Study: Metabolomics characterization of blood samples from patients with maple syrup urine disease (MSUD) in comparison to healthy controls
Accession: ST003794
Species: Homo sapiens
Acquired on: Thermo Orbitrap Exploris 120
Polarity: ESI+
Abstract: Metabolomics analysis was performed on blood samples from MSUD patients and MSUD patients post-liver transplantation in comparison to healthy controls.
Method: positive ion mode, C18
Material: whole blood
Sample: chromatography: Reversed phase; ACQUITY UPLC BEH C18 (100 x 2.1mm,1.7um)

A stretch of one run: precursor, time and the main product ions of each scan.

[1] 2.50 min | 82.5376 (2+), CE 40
Ion m/z: 55.0548 62.0243 62.5250 63.0230 71.0296 71.5301 72.0282 80.0347 100.0246
Rel. Int.: 0.14 0.48 0.08 0.06 1.00 0.17 0.12 0.03 0.10

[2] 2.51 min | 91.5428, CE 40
Ion m/z: 56.9653 62.0243 65.0390 71.0296 72.9374 73.0472 74.0470 80.0822 82.0139
Rel. Int.: 0.08 0.03 0.29 0.12 0.14 1.00 0.06 0.03 0.12

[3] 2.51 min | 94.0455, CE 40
Ion m/z: 62.0243 63.0229 67.0546 71.0296 72.0282 80.0348 82.0141
Rel. Int.: 0.37 0.04 0.03 1.00 0.13 0.05 0.05

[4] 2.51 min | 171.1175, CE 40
Ion m/z: 69.9833 70.9800 86.9927 87.9939 88.9904 105.0038 106.0042 107.0009 107.0794 124.1057 125.1120 126.1150 129.0207 130.0166 171.1178
Rel. Int.: 0.06 0.07 0.04 0.10 0.10 0.03 0.08 0.08 0.03 0.17 1.00 0.09 0.06 0.05 0.06

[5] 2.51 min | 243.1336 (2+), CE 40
Ion m/z: 70.0656 84.0449 84.0809 85.0478 86.0967 114.0919 116.9661 129.0658 129.1014 130.0851 132.1013 197.1287 198.1317 219.9870 220.9836 225.1596 243.1322 303.0518
Rel. Int.: 0.31 0.84 0.16 0.06 1.00 0.07 0.11 0.06 0.08 0.05 0.55 0.59 0.07 0.06 0.06 0.14 0.16 0.05

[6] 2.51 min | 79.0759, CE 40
Ion m/z: 51.0237 53.0028 53.0391 55.2107 56.9653 60.9868 61.0110 63.6016 63.9980 77.0393
Rel. Int.: 0.11 0.19 1.00 0.07 0.23 0.09 0.17 0.07 0.36 0.14

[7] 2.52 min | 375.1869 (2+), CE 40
Ion m/z: 70.0657 72.0810 84.0449 84.0807 86.0967 87.0557 88.0397 120.0808 129.1015 132.0792 133.0596 155.0815 159.1126 175.0864 235.1076 323.6756 324.1743 488.2603
Rel. Int.: 0.59 0.31 0.13 0.22 0.62 0.15 0.15 1.00 0.17 0.10 0.14 0.13 0.11 0.11 0.41 0.46 0.18 0.15

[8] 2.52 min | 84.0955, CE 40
Ion m/z: 53.0029 56.0502 56.9654 63.0230 67.0546 72.0282 81.0339
Rel. Int.: 0.05 0.12 0.05 0.34 0.05 1.00 0.04

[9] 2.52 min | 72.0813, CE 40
Ion m/z: 53.0392 55.0185 55.0548 57.0579 61.0109 72.0812
Rel. Int.: 0.05 0.04 1.00 0.17 0.11 0.67

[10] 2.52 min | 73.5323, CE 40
Ion m/z: 53.0393 55.0548 56.0500 56.0579 57.0339 58.0424 61.0109 62.0243 62.5251 62.9902 63.0231 71.0295 71.5302 72.0283
Rel. Int.: 0.03 0.61 0.09 0.07 0.03 0.03 0.17 0.39 0.05 0.05 0.03 1.00 0.18 0.13

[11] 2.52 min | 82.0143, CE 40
Ion m/z: 55.0548 62.0243 71.0295 80.0346 82.0141
Rel. Int.: 0.11 0.51 1.00 0.04 0.12

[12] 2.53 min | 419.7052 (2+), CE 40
Ion m/z: 70.0656 72.0812 74.0602 86.0969 101.0712 110.0714 129.0658 155.0811 200.1027 239.1142 251.1500 320.1574 320.6582 355.6733 356.1758 411.1579 429.1712 639.3065
Rel. Int.: 0.80 0.07 0.07 0.16 0.23 1.00 0.59 0.28 0.27 0.09 0.11 0.44 0.10 0.23 0.06 0.10 0.11 0.12

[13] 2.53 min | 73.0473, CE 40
Ion m/z: 53.0395 55.0185 55.0548 56.0502 56.0583 57.0339 61.0112 62.0243 62.5250 62.9898 71.0295 71.5300 73.0473
Rel. Int.: 0.04 0.04 0.64 0.07 0.07 0.06 0.18 0.37 0.07 0.05 1.00 0.11 0.85

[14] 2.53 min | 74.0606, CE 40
Ion m/z: 56.0499 56.0581 56.9655 57.0341 62.0243 62.5250 63.0228 71.0295 71.5300 72.0285 74.0604
Rel. Int.: 0.04 0.01 0.02 0.06 0.16 0.03 0.03 0.45 0.09 0.08 1.00

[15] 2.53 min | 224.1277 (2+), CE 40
Ion m/z: 58.0656 60.0812 77.0394 79.0545 91.0546 93.0701 94.0734 114.0918 119.0492 120.0806 121.0645 121.0839 165.0543 165.0856 166.0582 224.1276 226.0434 227.0330
Rel. Int.: 0.10 0.07 0.03 0.17 0.07 0.36 0.03 0.03 0.05 0.06 0.16 0.08 0.36 0.03 0.03 1.00 0.06 0.04

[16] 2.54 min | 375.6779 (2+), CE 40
Ion m/z: 70.0654 72.0809 76.0394 84.0809 86.0968 88.0392 115.0861 120.0807 121.0838 130.0652 132.0804 133.0598 223.1074 235.1080 323.6738 324.1732 328.6639 488.2556
Rel. Int.: 0.38 0.10 0.10 0.10 0.18 0.08 0.08 1.00 0.09 0.09 0.18 0.10 0.09 0.23 0.78 0.26 0.12 0.10

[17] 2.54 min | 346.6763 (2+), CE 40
Ion m/z: 70.0656 72.0811 75.0560 76.0396 84.0811 86.0967 103.0546 110.0712 120.0807 121.0841 129.1029 132.0799 185.1650 223.1082 295.1621 295.6645 346.6759 442.2532
Rel. Int.: 0.41 0.17 0.08 0.23 0.10 0.42 0.08 0.10 1.00 0.10 0.08 0.10 0.09 0.10 0.96 0.25 0.11 0.09

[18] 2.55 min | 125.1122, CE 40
Ion m/z: 71.9559 84.9599 95.0793 97.0950 98.1008 102.0216 105.0672 106.0732 107.0790 108.0459 108.0844 125.1121
Rel. Int.: 0.01 0.17 0.02 0.05 0.04 0.02 0.03 0.15 0.14 0.01 0.03 1.00

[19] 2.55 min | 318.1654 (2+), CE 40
Ion m/z: 51.7843 69.0702 70.0656 72.0808 75.0555 76.0393 80.0741 84.0445 84.0807 86.0967 120.0804 139.5005 158.6083 201.1205 225.1340 266.6499 267.1526 413.2189
Rel. Int.: 0.08 0.08 0.60 0.29 0.11 0.26 0.10 0.14 0.17 0.89 1.00 0.08 0.08 0.28 0.11 0.39 0.20 0.18

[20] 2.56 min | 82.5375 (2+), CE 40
Ion m/z: 55.0548 62.0243 62.5249 63.0230 71.0295 71.5301 72.0282 80.0347 100.0245
Rel. Int.: 0.15 0.46 0.07 0.05 1.00 0.19 0.14 0.04 0.11

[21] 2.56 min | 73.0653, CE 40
Ion m/z: 55.0185 55.0547 56.0500 56.0582 57.0339 61.0108 62.0243 62.5249 62.9902 71.0295 71.5299 73.0650
Rel. Int.: 0.03 0.58 0.06 0.04 0.04 0.14 0.44 0.06 0.04 1.00 0.13 0.24

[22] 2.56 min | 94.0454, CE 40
Ion m/z: 62.0243 63.0230 67.0548 71.0295 72.0282 80.0347 82.0140
Rel. Int.: 0.36 0.04 0.03 1.00 0.13 0.04 0.05

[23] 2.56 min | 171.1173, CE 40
Ion m/z: 68.9824 69.9832 70.9801 86.9928 87.9938 88.9905 105.0032 106.0041 107.0007 107.0789 124.1058 125.1120 126.1154 129.0203 130.0164 148.0504 171.1170
Rel. Int.: 0.04 0.09 0.09 0.06 0.12 0.14 0.04 0.10 0.09 0.03 0.18 1.00 0.08 0.07 0.07 0.03 0.06

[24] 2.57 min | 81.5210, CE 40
Ion m/z: 62.0243 71.0295 79.0546
Rel. Int.: 0.45 1.00 0.10

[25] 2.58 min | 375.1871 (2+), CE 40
Ion m/z: 70.0655 76.0400 86.0971 115.0505 120.0807 121.0843 132.0805 177.1017 189.1003 223.1084 295.1626 323.6740 324.1754 324.6790 328.6669 337.6733 375.1838 527.2652
Rel. Int.: 0.23 0.15 0.09 0.09 1.00 0.08 0.24 0.07 0.08 0.13 0.07 0.99 0.33 0.07 0.15 0.10 0.17 0.07

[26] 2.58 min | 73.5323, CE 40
Ion m/z: 55.0548 56.0498 56.0581 57.0341 58.0420 61.0109 62.0243 62.5252 62.9902 63.0231 71.0296 71.5300 72.0283
Rel. Int.: 0.56 0.12 0.06 0.05 0.03 0.16 0.35 0.06 0.04 0.04 1.00 0.14 0.11

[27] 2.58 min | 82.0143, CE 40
Ion m/z: 55.0548 62.0243 71.0295 80.0346 82.0142
Rel. Int.: 0.13 0.48 1.00 0.04 0.12

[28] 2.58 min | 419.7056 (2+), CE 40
Ion m/z: 70.0657 71.0864 84.0444 84.0814 85.1017 86.0968 101.0714 110.0712 129.0658 149.0234 155.0813 200.1025 213.5868 239.1135 303.0619 320.1566 320.6624 533.6470
Rel. Int.: 1.00 0.22 0.13 0.20 0.14 0.65 0.15 0.92 0.36 0.12 0.25 0.19 0.15 0.11 0.27 0.23 0.14 0.11

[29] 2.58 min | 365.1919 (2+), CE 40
Ion m/z: 55.0546 60.0449 70.0656 72.0813 84.0445 84.0815 86.0965 110.0714 126.0559 127.0507 127.0849 129.1023 145.0586 171.1486 173.1296 226.1538 272.1214 359.1911
Rel. Int.: 0.09 0.07 1.00 0.74 0.15 0.34 0.19 0.15 0.10 0.23 0.09 0.44 0.10 0.10 0.09 0.13 0.08 0.31

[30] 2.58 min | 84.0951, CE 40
Ion m/z: 53.0026 55.0547 56.0501 56.0578 56.9653 63.0231 67.0547 72.0284 81.0335
Rel. Int.: 0.05 0.03 0.11 0.05 0.04 0.36 0.03 1.00 0.05
